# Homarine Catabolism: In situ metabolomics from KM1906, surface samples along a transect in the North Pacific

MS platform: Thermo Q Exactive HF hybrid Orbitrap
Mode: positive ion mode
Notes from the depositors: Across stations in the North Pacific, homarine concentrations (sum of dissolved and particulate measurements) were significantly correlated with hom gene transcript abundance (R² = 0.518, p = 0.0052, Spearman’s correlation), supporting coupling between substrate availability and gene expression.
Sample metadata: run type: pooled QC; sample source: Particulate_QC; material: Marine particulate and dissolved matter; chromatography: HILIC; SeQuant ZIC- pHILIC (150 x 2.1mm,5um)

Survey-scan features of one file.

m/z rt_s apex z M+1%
128.983 594 4.5e4 - -
710.570 595 8.0e4 - -
250.129 595 6.9e4 - -
216.095 595 6.5e4 - -
174.113 596 1.3e5 - -
157.987 596 6.3e4 - -
233.112 596 5.8e4 - -
94.546 597 2.3e5 - -
161.092 597 1.6e5 - -
95.050 597 9.5e4 - -
606.562 597 8.3e4 - -
737.572 597 8.1e4 - -
223.977 597 6.5e4 - -
396.045 597 6.2e4 - -
143.154 597 4.6e4 - -
63.027 598 2.4e5 - -
357.166 598 1.5e5 - -
523.561 598 1.0e5 - -
144.066 598 7.4e4 - -
117.955 598 1.5e5 - -
274.274 598 5.6e4 - -
134.641 598 5.4e4 - -
223.063 599 1.7e5 - -
274.187 599 7.6e4 - -
717.561 599 6.9e4 - -
90.526 599 6.3e4 - -
185.031 599 5.0e4 - -
135.456 599 4.6e4 - -
182.060 600 1.8e5 - -
607.560 600 8.5e4 - -
84.064 600 7.1e4 - -
716.025 601 1.5e5 - -
761.027 601 1.2e5 - -
601.019 601 6.8e4 - -
200.962 601 5.9e4 - -
100.040 602 1.7e5 - -
170.048 603 2.0e5 - -
147.124 603 6.7e4 - -
209.092 604 2.0e5 - -
191.074 604 1.8e5 - -
147.100 604 1.7e5 - -
686.565 604 7.4e4 - -
148.122 604 6.1e4 - -
469.559 604 6.1e4 - -
144.102 605 1.3e5 - -
227.248 605 1.0e5 - -
132.984 605 6.9e4 - -
112.062 605 6.7e4 - -
246.181 605 5.9e4 - -
149.060 605 5.2e4 - -
100.113 605 5.2e4 - -
741.566 606 1.0e5 - -
178.123 606 8.0e4 - -
130.063 606 6.3e4 - -
94.546 607 2.5e5 - -
159.030 608 5.7e4 - -
165.961 608 4.2e4 - -
339.127 608 6.7e4 - -
823.067 609 5.3e4 - -
185.129 609 4.5e4 - -
93.041 609 4.4e4 - -
200.962 609 4.0e4 - -
149.109 610 2.4e5 - -
340.123 610 2.0e5 - -
237.147 610 1.2e5 - -
262.146 610 8.5e4 - -
290.930 610 5.8e4 - -
313.143 610 5.3e4 - -
225.207 610 5.2e4 - -
248.169 610 3.7e4 - -
819.073 611 8.3e4 - -
99.056 611 7.2e4 - -
274.274 612 6.0e4 - -
194.070 612 6.0e4 - -
186.971 612 4.6e4 - -
149.063 613 1.0e5 - -
523.562 613 6.0e4 - -
97.084 614 9.0e4 - -
556.554 614 7.5e4 - -
367.497 614 7.4e4 - -
166.136 614 5.5e4 - -
213.981 614 3.7e4 - -
657.068 615 7.2e4 - -
602.017 615 6.7e4 - -
469.560 615 6.3e4 - -
217.089 615 5.4e4 - -
90.526 615 5.3e4 - -
871.078 615 4.9e4 - -
419.052 616 6.6e4 - -
216.095 616 5.4e4 - -
103.039 616 3.4e4 - -
151.042 617 1.4e5 - -
116.071 617 6.8e4 - -
343.006 617 5.9e4 - -
226.180 617 4.5e4 - -
93.055 618 1.6e5 - -
710.571 618 1.3e5 - -
135.085 618 9.9e4 - -
605.562 618 8.8e4 - -
309.551 618 8.2e4 - -
736.573 618 7.8e4 - -
210.058 618 5.8e4 - -
143.049 618 5.2e4 - -
415.558 618 4.6e4 - -
85.029 619 1.2e5 - -
725.049 619 7.4e4 - -
368.496 619 4.9e4 - -
159.065 619 4.9e4 - -
313.053 619 4.9e4 - -
180.160 619 4.6e4 - -
163.060 620 1.6e5 - -
97.029 620 1.6e5 - -
876.071 620 8.1e4 - -
291.038 620 6.2e4 - -
91.041 620 5.3e4 - -
313.144 620 5.0e4 - -
104.107 620 4.9e4 - -
94.547 621 2.0e5 - -
176.092 621 8.0e4 - -
663.058 621 7.9e4 - -
242.223 621 6.1e4 - -
277.089 621 4.8e4 - -
166.053 622 1.3e5 - -
607.560 622 8.4e4 - -
157.170 622 6.0e4 - -
385.129 622 4.6e4 - -
135.048 623 1.3e5 - -
183.086 623 1.2e5 - -
223.064 623 1.1e5 - -
145.050 623 5.7e4 - -
69.034 623 5.0e4 - -
504.013 623 4.6e4 - -
189.076 624 1.7e5 - -
212.074 624 7.3e4 - -
256.111 624 7.1e4 - -
98.072 624 5.0e4 - -
196.067 624 4.2e4 - -
233.112 624 4.2e4 - -
303.155 625 2.2e5 - -
189.123 625 1.1e5 - -
151.059 625 6.0e4 - -
157.134 625 5.8e4 - -
105.045 625 4.8e4 - -
221.957 625 4.5e4 - -
150.066 626 9.6e4 - -
215.088 626 5.8e4 - -
90.092 626 5.7e4 - -
286.044 626 5.4e4 - -
141.114 626 4.9e4 - -
602.018 626 4.6e4 - -
273.050 626 4.3e4 - -
248.124 626 3.3e4 - -
266.160 626 1.6e5 - -
63.027 626 6.1e4 - -
346.038 626 5.6e4 - -
69.045 626 4.5e4 - -
144.004 626 4.0e4 - -
110.072 626 3.6e4 - -
142.010 627 4.7e4 - -
101.071 627 4.0e4 - -
93.041 627 3.9e4 - -
343.042 628 5.5e4 - -
186.971 628 5.5e4 - -
122.097 628 5.3e4 - -
213.981 628 4.5e4 - -
396.045 628 4.0e4 - -
160.977 628 3.2e4 - -
119.090 629 4.3e4 - -
145.001 629 3.9e4 - -
123.955 629 3.6e4 - -
250.129 629 3.4e4 - -
124.007 630 2.1e5 - -
82.538 630 1.9e5 - -
265.177 630 1.1e5 - -
158.118 630 8.2e4 - -
870.079 630 7.6e4 - -
226.053 631 4.5e4 - -
107.071 631 4.4e4 - -
254.901 631 3.6e4 - -
236.987 632 4.6e4 - -
657.068 633 7.3e4 - -
602.068 633 7.3e4 - -
163.075 633 5.2e4 - -
142.007 634 1.0e5 - -
871.078 634 7.8e4 - -
141.114 634 5.2e4 - -
130.980 634 4.5e4 - -
394.049 635 1.9e5 - -
390.055 635 1.3e5 - -
576.565 635 1.0e5 - -
600.021 635 9.6e4 - -
663.059 635 8.8e4 - -
274.274 635 5.8e4 - -
291.934 635 4.1e4 - -
708.074 635 2.4e5 - -
397.045 635 2.4e5 - -
452.045 635 2.0e5 - -
873.075 635 1.2e5 - -
202.180 635 6.8e4 - -
143.154 635 6.5e4 - -
